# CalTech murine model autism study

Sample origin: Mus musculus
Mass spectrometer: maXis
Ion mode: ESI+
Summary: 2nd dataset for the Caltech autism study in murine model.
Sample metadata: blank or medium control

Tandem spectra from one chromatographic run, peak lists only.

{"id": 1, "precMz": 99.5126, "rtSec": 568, "mz_array": [97.003, 96.006, 89.003, 88.005], "intensity_array": [100, 48, 94, 52]}

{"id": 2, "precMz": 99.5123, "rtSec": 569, "mz_array": [97.029, 97.010, 96.008, 87.001, 83.996, 79.015], "intensity_array": [100, 79, 49, 70, 58, 53]}

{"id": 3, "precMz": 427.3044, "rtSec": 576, "mz_array": [427.304, 419.386, 408.774, 403.288, 402.928, 389.869, 385.289, 381.003, 375.822, 362.218, 341.320, 340.009, 337.207, 325.794, 325.204, 284.839, 227.057, 191.067, 175.107, 163.011, 147.008, 124.999], "intensity_array": [100, 9, 6, 9, 6, 7, 14, 7, 7, 11, 6, 7, 8, 7, 6, 6, 12, 7, 7, 6, 7, 6]}

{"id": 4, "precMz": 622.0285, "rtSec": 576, "mz_array": [622.026, 620.400, 594.637, 558.031, 540.000, 456.730, 413.970, 402.752, 393.975, 341.252, 332.964, 325.948, 282.277, 274.933, 238.924, 231.932, 222.983, 183.206, 179.031, 170.037, 153.033, 125.991], "intensity_array": [100, 8, 6, 9, 8, 6, 11, 6, 7, 6, 6, 6, 5, 10, 6, 5, 6, 5, 5, 5, 5, 6]}

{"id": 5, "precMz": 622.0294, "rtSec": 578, "mz_array": [622.029, 620.446, 619.371, 583.929, 575.263, 539.885, 524.128, 506.056, 503.211, 477.984, 455.982, 393.965, 388.817, 337.130, 331.955, 331.221, 270.935, 245.931, 237.033, 220.030, 182.041, 181.957], "intensity_array": [100, 5, 11, 4, 5, 6, 4, 4, 5, 7, 7, 8, 7, 6, 7, 7, 5, 4, 4, 5, 4, 6]}

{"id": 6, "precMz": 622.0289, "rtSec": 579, "mz_array": [622.027, 619.361, 618.543, 583.996, 563.566, 558.033, 557.970, 540.017, 539.985, 538.950, 527.897, 483.966, 436.491, 331.904, 288.923, 274.119, 268.933, 248.911, 227.989, 186.078, 169.013, 166.939], "intensity_array": [100, 14, 5, 6, 6, 6, 6, 9, 7, 5, 5, 5, 5, 6, 5, 7, 6, 5, 7, 5, 6, 5]}

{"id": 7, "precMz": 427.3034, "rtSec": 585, "mz_array": [427.301, 425.284, 425.019, 424.778, 407.764, 396.742, 394.295, 381.793, 370.789, 365.033, 352.847, 337.168, 323.157, 314.079, 269.103, 246.967, 189.007, 184.069, 145.004, 124.993, 86.097, 81.073], "intensity_array": [100, 7, 5, 7, 7, 6, 9, 6, 6, 8, 10, 7, 5, 5, 6, 5, 6, 6, 5, 7, 6, 6]}

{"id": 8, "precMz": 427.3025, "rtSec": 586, "mz_array": [427.304, 425.359, 405.260, 399.772, 385.764, 385.283, 310.213, 265.140, 250.880, 243.987, 233.866, 227.903, 214.870, 211.015, 208.141, 193.002, 184.067, 180.955, 180.920, 163.019, 115.033, 95.892], "intensity_array": [100, 7, 10, 7, 11, 23, 8, 9, 8, 7, 7, 7, 9, 7, 8, 9, 7, 8, 7, 13, 9, 11]}

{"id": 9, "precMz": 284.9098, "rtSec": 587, "mz_array": [283.266, 281.900, 263.785, 262.895, 262.838, 261.895, 260.024, 257.870, 256.886, 249.895, 245.884, 243.245, 243.136, 242.249, 234.897, 228.890, 223.269, 196.915, 193.912, 193.193, 192.880, 157.895], "intensity_array": [36, 58, 40, 36, 47, 62, 40, 34, 38, 26, 47, 100, 36, 32, 34, 57, 51, 53, 36, 51, 32, 23]}

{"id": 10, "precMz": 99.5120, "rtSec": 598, "mz_array": [97.011, 90.945, 88.004, 87.001], "intensity_array": [100, 7, 26, 12]}

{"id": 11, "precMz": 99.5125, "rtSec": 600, "mz_array": [98.008, 97.010, 88.004], "intensity_array": [49, 84, 100]}

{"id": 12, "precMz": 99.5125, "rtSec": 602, "mz_array": [97.010, 96.012, 88.004, 87.002], "intensity_array": [64, 68, 100, 26]}

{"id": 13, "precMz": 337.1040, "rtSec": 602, "mz_array": [337.106, 335.222, 331.872, 331.225, 331.153, 321.307, 315.868, 313.098, 312.237, 310.933, 308.882, 295.195, 280.185, 279.227, 270.968, 259.001, 258.250, 256.812, 244.875, 225.117, 170.992, 86.058], "intensity_array": [100, 27, 10, 22, 11, 11, 10, 7, 14, 9, 11, 7, 11, 10, 10, 16, 12, 10, 9, 11, 14, 11]}

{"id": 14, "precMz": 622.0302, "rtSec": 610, "mz_array": [622.028, 619.388, 477.976, 475.991, 454.795, 413.977, 395.965, 393.996, 393.977, 352.942, 349.970, 311.948, 274.937, 269.931, 268.994, 264.269, 204.969, 186.076, 184.067, 175.114, 162.943, 117.091], "intensity_array": [100, 25, 6, 10, 6, 6, 9, 9, 7, 7, 9, 6, 15, 6, 8, 8, 6, 7, 12, 7, 7, 33]}

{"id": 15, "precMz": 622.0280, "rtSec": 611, "mz_array": [622.030, 620.372, 619.368, 602.663, 573.331, 558.022, 541.025, 539.995, 442.730, 401.923, 393.973, 373.963, 351.959, 337.111, 332.975, 267.940, 247.939, 245.934, 233.180, 208.918, 175.135, 117.091], "intensity_array": [100, 5, 7, 4, 4, 5, 5, 4, 4, 5, 5, 4, 6, 4, 4, 5, 5, 5, 8, 3, 12, 8]}

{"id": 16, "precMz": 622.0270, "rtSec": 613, "mz_array": [622.029, 619.357, 618.906, 618.715, 578.006, 558.014, 540.000, 530.188, 478.660, 393.968, 352.011, 339.231, 269.944, 262.194, 233.175, 227.995, 204.148, 203.181, 203.117, 175.131, 157.974, 117.090], "intensity_array": [100, 13, 8, 7, 5, 6, 9, 7, 6, 5, 6, 6, 5, 5, 4, 5, 8, 4, 6, 17, 5, 9]}

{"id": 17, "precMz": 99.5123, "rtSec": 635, "mz_array": [97.030, 97.010, 88.023, 78.095], "intensity_array": [16, 100, 15, 22]}

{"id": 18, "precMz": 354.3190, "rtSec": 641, "mz_array": [354.317, 351.832, 349.270, 343.290, 338.346, 335.285, 332.321, 331.859, 331.300, 319.237, 314.293, 313.289, 307.816, 264.282, 230.140, 142.138, 127.093, 117.073, 95.014, 86.103, 77.004, 75.025], "intensity_array": [64, 25, 11, 12, 15, 13, 19, 12, 100, 11, 15, 17, 13, 13, 19, 10, 11, 11, 12, 11, 10, 15]}

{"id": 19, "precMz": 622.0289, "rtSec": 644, "mz_array": [622.026, 620.315, 604.589, 597.305, 558.022, 548.417, 540.007, 506.383, 478.325, 475.997, 414.772, 411.967, 331.946, 329.973, 289.949, 251.038, 247.935, 245.934, 208.926, 177.116, 165.102, 136.929], "intensity_array": [100, 6, 7, 6, 11, 6, 18, 5, 5, 6, 6, 5, 6, 6, 8, 6, 8, 5, 5, 8, 5, 6]}

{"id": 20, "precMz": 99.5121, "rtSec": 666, "mz_array": [98.007, 97.992, 97.009, 96.008, 89.001, 88.004], "intensity_array": [49, 40, 95, 31, 40, 100]}

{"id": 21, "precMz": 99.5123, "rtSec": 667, "mz_array": [99.512, 97.009, 90.510, 88.507], "intensity_array": [100, 31, 11, 9]}

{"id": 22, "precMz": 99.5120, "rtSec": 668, "mz_array": [97.009, 88.005, 87.982, 74.936], "intensity_array": [100, 45, 16, 11]}

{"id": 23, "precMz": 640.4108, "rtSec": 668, "mz_array": [640.410, 638.429, 638.148, 637.937, 637.879, 629.909, 618.409, 617.426, 603.744, 516.759, 454.756, 407.163, 403.150, 287.179, 287.158, 258.168, 233.173, 230.147, 185.081, 155.068, 117.094, 87.044], "intensity_array": [100, 13, 2, 18, 2, 2, 2, 3, 2, 2, 2, 2, 2, 2, 2, 4, 2, 2, 2, 1, 4, 10]}

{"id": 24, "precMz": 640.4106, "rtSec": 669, "mz_array": [640.410, 638.433, 638.342, 637.943, 634.375, 619.412, 617.910, 617.426, 617.395, 597.603, 578.842, 557.699, 545.301, 502.312, 496.850, 284.814, 229.134, 203.129, 200.124, 189.086, 101.071, 87.042], "intensity_array": [100, 11, 2, 10, 2, 2, 3, 3, 4, 2, 2, 2, 2, 2, 2, 3, 3, 3, 3, 3, 2, 12]}

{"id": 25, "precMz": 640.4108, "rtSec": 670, "mz_array": [640.409, 638.431, 637.932, 637.373, 606.672, 586.277, 545.164, 531.427, 531.312, 440.916, 378.277, 345.198, 329.016, 316.696, 316.193, 268.934, 261.171, 229.142, 217.082, 200.125, 87.043, 81.031], "intensity_array": [100, 15, 18, 2, 2, 2, 2, 2, 2, 2, 2, 2, 3, 2, 2, 2, 3, 5, 2, 5, 10, 8]}

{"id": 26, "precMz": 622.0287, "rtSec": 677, "mz_array": [622.029, 620.431, 619.423, 619.398, 536.676, 528.362, 455.997, 414.234, 413.967, 374.953, 325.140, 316.134, 289.941, 284.829, 268.939, 263.860, 249.971, 245.944, 244.918, 222.041, 208.972, 117.093], "intensity_array": [100, 7, 5, 5, 5, 5, 5, 4, 5, 5, 4, 4, 13, 6, 4, 4, 5, 6, 4, 4, 5, 6]}

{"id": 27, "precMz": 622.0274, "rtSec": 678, "mz_array": [622.028, 620.359, 619.396, 618.873, 558.054, 558.002, 541.006, 540.008, 475.989, 419.413, 371.969, 350.946, 349.976, 292.916, 290.947, 290.917, 288.931, 245.939, 213.020, 137.102, 123.080, 87.043], "intensity_array": [100, 8, 12, 6, 6, 6, 6, 11, 9, 6, 9, 5, 6, 5, 5, 9, 7, 9, 5, 6, 5, 5]}

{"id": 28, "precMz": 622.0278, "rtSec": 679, "mz_array": [622.034, 620.364, 619.361, 618.365, 601.505, 590.407, 540.011, 476.988, 475.990, 455.996, 413.980, 395.974, 393.987, 356.965, 337.166, 264.200, 246.925, 245.941, 244.116, 210.934, 182.875, 87.047], "intensity_array": [100, 20, 35, 6, 5, 5, 6, 5, 6, 6, 8, 8, 7, 7, 5, 7, 6, 8, 5, 5, 9, 5]}

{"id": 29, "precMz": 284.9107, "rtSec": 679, "mz_array": [279.908, 278.940, 277.912, 267.269, 263.876, 262.889, 261.906, 261.887, 251.914, 246.907, 243.882, 240.872, 240.172, 238.160, 235.891, 234.905, 233.910, 228.208, 212.876, 210.885, 128.966, 116.071], "intensity_array": [100, 38, 35, 31, 33, 42, 72, 85, 39, 30, 46, 37, 38, 36, 61, 30, 70, 27, 27, 49, 31, 41]}

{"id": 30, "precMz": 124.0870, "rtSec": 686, "mz_array": [124.088, 114.069], "intensity_array": [100, 6]}

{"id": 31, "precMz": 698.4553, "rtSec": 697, "mz_array": [698.453, 696.486, 696.407, 695.968, 695.419, 691.595, 675.957, 675.457, 592.203, 432.732, 400.240, 374.754, 329.209, 313.289, 287.185, 268.118, 261.158, 200.122, 124.997, 115.081, 88.047, 87.045], "intensity_array": [100, 28, 2, 35, 2, 2, 4, 6, 2, 2, 2, 4, 2, 2, 3, 2, 2, 4, 2, 2, 2, 17]}

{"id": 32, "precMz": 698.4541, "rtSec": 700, "mz_array": [698.452, 696.546, 696.474, 695.976, 695.006, 692.020, 676.958, 675.443, 652.956, 647.472, 636.345, 415.225, 362.336, 359.219, 319.212, 313.198, 299.146, 287.199, 269.819, 229.137, 192.107, 87.044], "intensity_array": [100, 2, 10, 20, 2, 2, 2, 3, 2, 2, 2, 2, 2, 2, 2, 2, 2, 2, 1, 2, 2, 11]}

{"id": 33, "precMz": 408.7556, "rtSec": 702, "mz_array": [396.772, 369.190, 364.194, 357.194, 355.194, 354.193, 349.193, 339.181, 337.183, 336.186, 334.166, 331.218, 283.271, 254.097, 189.001, 184.076, 184.055, 176.981, 174.994, 155.017, 146.996, 86.095], "intensity_array": [23, 29, 24, 100, 20, 98, 19, 25, 20, 20, 21, 44, 22, 24, 65, 40, 30, 22, 29, 26, 20, 19]}

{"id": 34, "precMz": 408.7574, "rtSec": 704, "mz_array": [367.199, 358.199, 357.187, 355.194, 354.194, 340.200, 339.189, 337.229, 240.111, 209.078, 199.024, 197.069, 189.004, 184.075, 183.008, 173.003, 171.045, 162.978, 135.118, 131.000, 125.005, 86.097], "intensity_array": [42, 74, 75, 51, 100, 94, 72, 46, 38, 39, 36, 40, 97, 50, 43, 39, 40, 40, 38, 39, 46, 56]}

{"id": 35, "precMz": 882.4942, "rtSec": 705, "mz_array": [882.495, 880.505, 862.519, 627.527, 625.518, 606.201, 605.540, 577.510, 341.306, 306.978, 305.981, 303.978, 283.025, 269.004, 260.932, 246.898, 242.916, 224.929, 204.885, 184.073, 146.980, 104.105], "intensity_array": [66, 6, 8, 12, 6, 5, 5, 5, 5, 21, 100, 5, 17, 6, 5, 5, 7, 5, 7, 17, 9, 5]}

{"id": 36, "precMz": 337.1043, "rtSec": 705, "mz_array": [337.103, 335.249, 326.886, 307.266, 198.990, 185.004, 178.112, 126.096, 88.075], "intensity_array": [100, 17, 28, 25, 26, 36, 29, 46, 71]}

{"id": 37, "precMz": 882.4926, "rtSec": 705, "mz_array": [882.490, 880.488, 880.446, 879.585, 867.852, 861.527, 627.539, 626.532, 625.521, 601.243, 540.045, 539.251, 457.235, 435.843, 307.989, 306.981, 305.979, 303.984, 267.997, 184.073, 117.088, 104.105], "intensity_array": [100, 7, 12, 7, 7, 5, 14, 7, 14, 5, 5, 5, 6, 5, 8, 8, 79, 7, 5, 12, 5, 5]}

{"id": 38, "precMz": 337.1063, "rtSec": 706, "mz_array": [337.107, 335.291, 335.232, 335.183, 335.137, 322.311, 308.888, 294.904, 284.284, 248.870, 246.890, 189.013, 185.016, 182.994, 181.033, 176.063, 145.019, 130.125, 123.118, 95.085, 89.062, 83.088], "intensity_array": [100, 36, 64, 46, 56, 28, 64, 34, 40, 36, 46, 56, 66, 62, 48, 84, 48, 64, 40, 58, 42, 92]}

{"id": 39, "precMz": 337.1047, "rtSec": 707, "mz_array": [337.106, 335.302, 335.261, 335.234, 333.369, 332.928, 332.831, 319.289, 313.983, 306.866, 283.014, 281.088, 273.196, 197.018, 167.066, 135.120, 123.041, 115.956, 109.099, 79.053], "intensity_array": [100, 9, 5, 6, 8, 17, 10, 5, 8, 16, 14, 9, 13, 6, 10, 9, 9, 9, 10, 10]}

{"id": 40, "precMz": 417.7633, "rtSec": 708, "mz_array": [415.210, 408.782, 404.754, 397.374, 367.250, 367.226, 367.196, 365.211, 349.198, 339.892, 333.187, 313.167, 309.177, 303.145, 284.826, 201.010, 198.924, 195.076, 189.005, 169.052, 163.017, 146.987], "intensity_array": [39, 35, 52, 50, 45, 48, 65, 35, 67, 36, 53, 100, 56, 55, 35, 36, 50, 47, 38, 38, 61, 65]}

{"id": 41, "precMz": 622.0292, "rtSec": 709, "mz_array": [622.028, 619.365, 619.291, 618.296, 551.005, 540.001, 452.729, 450.752, 415.987, 359.208, 353.989, 331.965, 264.189, 248.985, 246.923, 243.948, 230.925, 188.006, 147.046, 143.084, 139.115, 122.990], "intensity_array": [100, 36, 12, 6, 7, 14, 6, 9, 13, 7, 8, 6, 10, 7, 6, 9, 7, 9, 6, 6, 9, 6]}

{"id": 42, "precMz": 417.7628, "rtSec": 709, "mz_array": [396.270, 367.200, 333.214, 331.170, 328.190, 313.170, 288.028, 209.084, 199.023, 191.021, 187.023, 184.079, 183.034, 149.019, 148.123, 146.981, 146.018, 135.916, 130.127, 116.982, 86.094, 80.949], "intensity_array": [32, 100, 25, 27, 23, 22, 25, 24, 28, 21, 43, 39, 28, 21, 23, 23, 23, 30, 27, 25, 72, 32]}

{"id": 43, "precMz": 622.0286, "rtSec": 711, "mz_array": [622.029, 620.354, 619.436, 619.361, 555.145, 476.764, 476.011, 473.891, 455.975, 370.200, 349.213, 331.957, 324.117, 289.932, 287.948, 264.110, 246.910, 236.137, 234.172, 212.917, 170.102, 117.079], "intensity_array": [100, 7, 4, 23, 6, 4, 4, 5, 5, 5, 4, 7, 5, 5, 5, 6, 4, 5, 4, 6, 6, 5]}

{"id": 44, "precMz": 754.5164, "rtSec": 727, "mz_array": [754.512, 184.073, 124.999, 87.042], "intensity_array": [6, 100, 5, 2]}

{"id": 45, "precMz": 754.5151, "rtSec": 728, "mz_array": [754.521, 184.074, 125.000, 87.043], "intensity_array": [6, 100, 4, 3]}

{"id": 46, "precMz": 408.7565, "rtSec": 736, "mz_array": [406.327, 360.305, 359.189, 357.195, 340.186, 339.187, 273.018, 245.074, 239.921, 203.021, 192.007, 191.018, 189.012, 185.015, 184.072, 180.999, 176.982, 171.028, 167.012, 157.030, 128.986, 81.070], "intensity_array": [36, 39, 48, 52, 34, 87, 35, 33, 45, 68, 29, 46, 98, 36, 100, 32, 39, 29, 34, 35, 58, 37]}

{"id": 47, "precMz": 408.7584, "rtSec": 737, "mz_array": [406.335, 341.177, 339.188, 337.186, 297.107, 277.909, 253.146, 217.039, 213.080, 211.078, 197.037, 190.995, 189.017, 187.042, 185.007, 184.093, 184.071, 170.990, 163.013, 146.990, 145.016, 86.099], "intensity_array": [45, 91, 58, 42, 61, 48, 47, 71, 56, 48, 39, 45, 45, 41, 83, 48, 50, 42, 58, 41, 50, 100]}

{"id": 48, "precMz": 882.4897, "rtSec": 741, "mz_array": [882.492, 880.588, 880.545, 880.499, 880.106, 879.714, 862.524, 808.592, 782.589, 627.529, 625.525, 578.533, 577.519, 504.358, 307.982, 306.982, 305.980, 303.987, 286.991, 282.321, 268.007, 184.075], "intensity_array": [100, 4, 5, 9, 4, 4, 6, 4, 4, 12, 4, 5, 5, 5, 6, 14, 92, 9, 4, 4, 9, 7]}

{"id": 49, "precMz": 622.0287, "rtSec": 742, "mz_array": [622.034, 620.368, 619.362, 583.468, 554.618, 543.227, 540.012, 531.308, 477.841, 456.016, 413.977, 393.970, 362.274, 330.957, 329.953, 289.044, 265.948, 263.952, 247.906, 245.936, 223.002, 148.958], "intensity_array": [100, 5, 45, 4, 4, 4, 6, 5, 4, 4, 4, 8, 5, 4, 4, 4, 8, 3, 4, 5, 6, 5]}

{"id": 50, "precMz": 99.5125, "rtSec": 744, "mz_array": [97.123, 97.009, 88.002, 87.981, 74.935], "intensity_array": [20, 100, 21, 30, 13]}

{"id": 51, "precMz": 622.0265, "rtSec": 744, "mz_array": [622.028, 620.364, 619.364, 573.373, 541.019, 540.004, 528.750, 527.372, 477.985, 442.487, 413.968, 395.979, 375.015, 299.299, 286.932, 269.944, 249.923, 244.168, 228.970, 211.071, 206.971, 166.078], "intensity_array": [100, 19, 75, 15, 6, 6, 5, 8, 12, 7, 6, 6, 5, 7, 5, 6, 5, 7, 6, 7, 5, 7]}

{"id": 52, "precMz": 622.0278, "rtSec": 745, "mz_array": [622.027, 620.378, 619.364, 618.843, 579.559, 558.023, 534.179, 477.988, 475.984, 452.976, 412.999, 351.987, 329.960, 307.186, 245.937, 245.918, 243.937, 241.950, 240.974, 184.965, 168.063, 119.956], "intensity_array": [100, 12, 35, 4, 4, 7, 3, 4, 4, 4, 4, 5, 4, 4, 6, 4, 3, 4, 4, 3, 5, 4]}

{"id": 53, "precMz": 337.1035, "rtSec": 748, "mz_array": [337.103, 335.282, 335.228, 331.993, 292.158, 256.910, 253.137, 202.870, 186.041, 169.005, 158.021, 151.097, 108.050], "intensity_array": [100, 13, 36, 16, 9, 5, 10, 7, 6, 5, 11, 10, 9]}

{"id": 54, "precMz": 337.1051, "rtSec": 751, "mz_array": [337.104, 335.217, 335.148, 326.889, 311.123, 289.222, 262.184, 256.883, 250.988, 221.987, 216.099, 210.188, 140.963, 123.113, 99.085], "intensity_array": [100, 22, 8, 8, 5, 9, 10, 13, 18, 10, 7, 15, 9, 11, 20]}

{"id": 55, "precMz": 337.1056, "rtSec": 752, "mz_array": [337.107, 335.223, 322.323, 321.320, 296.337, 292.238, 255.083, 247.099, 210.977, 203.023, 202.874, 182.040, 179.089, 157.119, 151.102, 139.115], "intensity_array": [100, 10, 7, 8, 8, 8, 6, 6, 5, 3, 9, 7, 6, 9, 9, 9]}

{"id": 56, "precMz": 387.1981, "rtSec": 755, "mz_array": [387.199, 385.300, 385.254, 355.772, 341.203, 340.208, 338.347, 302.033, 283.157, 224.207, 218.921, 184.890, 168.077, 143.946, 114.956, 107.965, 97.104], "intensity_array": [100, 14, 23, 8, 14, 7, 8, 4, 5, 8, 9, 6, 6, 6, 4, 6, 9]}

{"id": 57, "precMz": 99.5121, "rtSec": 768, "mz_array": [97.011, 88.004], "intensity_array": [100, 79]}

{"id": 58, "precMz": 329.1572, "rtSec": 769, "mz_array": [329.158, 327.253, 314.105, 304.921, 286.904, 283.902, 283.151, 281.898, 265.891, 263.888, 261.989, 257.888, 253.906, 247.868, 245.887, 240.877, 238.901, 234.898, 212.880, 205.029, 192.078, 116.968], "intensity_array": [100, 9, 9, 19, 21, 15, 14, 68, 19, 24, 11, 9, 16, 9, 14, 9, 14, 8, 19, 11, 8, 8]}

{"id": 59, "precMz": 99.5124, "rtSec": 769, "mz_array": [98.006, 97.010, 83.080], "intensity_array": [10, 100, 10]}

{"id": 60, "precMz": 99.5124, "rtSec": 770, "mz_array": [98.008, 97.010, 88.003, 79.994], "intensity_array": [13, 100, 22, 18]}
